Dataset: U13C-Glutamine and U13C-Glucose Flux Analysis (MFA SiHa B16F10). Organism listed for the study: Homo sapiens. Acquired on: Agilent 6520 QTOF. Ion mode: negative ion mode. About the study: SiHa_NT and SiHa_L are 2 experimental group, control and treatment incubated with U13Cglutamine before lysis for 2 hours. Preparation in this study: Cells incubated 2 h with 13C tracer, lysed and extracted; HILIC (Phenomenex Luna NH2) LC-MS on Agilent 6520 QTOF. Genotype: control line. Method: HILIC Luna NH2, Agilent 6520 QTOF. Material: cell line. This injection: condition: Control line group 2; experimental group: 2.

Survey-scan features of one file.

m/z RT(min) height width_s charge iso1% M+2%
508.812 26.78 2.0e3 65 - - -
235.925 26.78 1.5e3 36 - - -
276.881 26.80 3.3e3 145 - - -
493.802 26.80 1.3e3 34 - - -
373.867 26.82 2.1e3 68 - - -
433.834 26.82 1.2e3 71 - - -
216.915 26.82 1.2e3 65 - - -
629.758 26.83 1.3e3 15 - - -
434.830 26.87 1.2e3 9 - - -
256.875 26.87 1.2e3 13 - - -
295.890 26.90 3.3e3 95 - - -
431.227 26.90 1.3e3 10 - - -
682.364 26.90 1.3e3 11 - - -
459.304 26.92 1.8e3 16 - - -
433.287 26.92 1.5e3 12 - - -
685.367 26.92 1.2e3 11 - - -
659.361 26.93 1.4e3 30 - - -
157.125 26.93 1.2e3 48 - - -
390.965 26.95 2.1e3 299 - - -
176.936 26.95 1.8e3 8 - - -
208.934 26.95 1.7e3 8 - - -
330.998 26.97 2.5e3 99 - - -
461.286 26.97 2.1e3 16 - - -
268.157 26.97 1.3e3 16 - - -
256.962 26.97 1.3e3 32 - - -
306.082 26.97 1.3e3 7 - - -
364.890 26.97 1.3e3 25 - - -
635.358 26.97 1.2e3 16 - - -
313.988 26.97 1.2e3 52 - - -
715.380 26.98 1.4e3 41 1 68 -
643.356 27.00 1.5e3 14 - - -
296.886 27.00 1.4e3 23 - - -
645.355 27.00 1.3e3 37 - - -
700.376 27.00 1.3e3 5 - - -
171.140 27.00 1.1e3 38 - - -
607.376 27.02 1.9e3 10 - - -
519.328 27.02 1.5e3 51 - - -
455.832 27.02 1.3e3 10 - - -
608.362 27.02 1.2e3 7 - - -
673.360 27.02 1.2e3 18 - - -
656.351 27.02 1.2e3 30 - - -
345.015 27.03 2.2e3 159 - - -
909.451 27.03 1.3e3 18 - - -
717.381 27.03 1.2e3 34 1 68 -
235.923 27.05 1.5e3 34 - - -
791.410 27.05 1.3e3 25 - - -
210.923 27.07 1.9e3 19 - - -
377.191 27.07 1.3e3 38 - - -
657.358 27.07 1.2e3 20 - - -
592.334 27.07 1.2e3 12 - - -
285.048 27.08 3.5e3 68 - - -
623.368 27.08 1.2e3 19 - - -
495.291 27.10 1.2e3 13 - - -
608.377 27.10 1.2e3 13 - - -
699.388 27.12 2.4e3 42 - - -
701.383 27.12 1.5e3 31 - - -
609.360 27.12 1.2e3 11 - - -
349.075 27.13 3.6e3 21 - - -
444.972 27.13 1.6e3 30 - - -
617.361 27.13 1.3e3 30 1 57 -
408.992 27.15 2.6e3 23 - - -
236.180 27.15 2.4e3 7 - - -
404.233 27.15 1.6e3 86 - - -
427.003 27.17 3.1e3 23 1 39 -
330.995 27.17 2.8e3 29 - - -
199.172 27.17 1.9e3 22 - - -
304.171 27.17 1.8e3 77 - - -
261.129 27.17 1.6e3 26 - - -
235.113 27.17 1.4e3 56 - - -
368.982 27.17 1.2e3 18 - - -
433.291 27.18 2.6e3 25 - - -
449.289 27.18 2.1e3 60 - - -
380.976 27.18 1.8e3 24 - - -
418.249 27.18 1.4e3 26 - - -
269.215 27.18 1.4e3 18 - - -
448.272 27.18 1.3e3 12 - - -
607.381 27.20 2.3e3 34 - - -
459.308 27.20 2.0e3 52 - - -
643.365 27.20 1.8e3 43 - - -
323.190 27.20 1.3e3 25 - - -
685.371 27.20 1.2e3 19 1 70 -
174.060 27.22 3.4e3 172 - - -
447.274 27.22 2.4e3 83 - - -
390.251 27.22 1.3e3 30 - - -
432.263 27.23 2.5e3 88 - - -
494.969 27.23 1.6e3 17 - - -
475.302 27.25 2.4e3 69 - - -
361.192 27.25 1.7e3 37 - - -
430.973 27.25 1.6e3 18 - - -
448.266 27.25 1.4e3 60 - - -
483.306 27.25 1.2e3 9 - - -
416.270 27.27 3.0e3 63 1 38 -
325.034 27.27 2.1e3 25 - - -
176.935 27.27 1.7e3 15 - - -
517.096 27.28 1.2e3 6 - - -
295.160 27.30 2.6e3 17 - - -
439.115 27.30 1.8e3 21 - - -
461.291 27.32 2.3e3 54 - - -
473.290 27.32 2.0e3 85 - - -
489.301 27.32 1.4e3 10 - - -
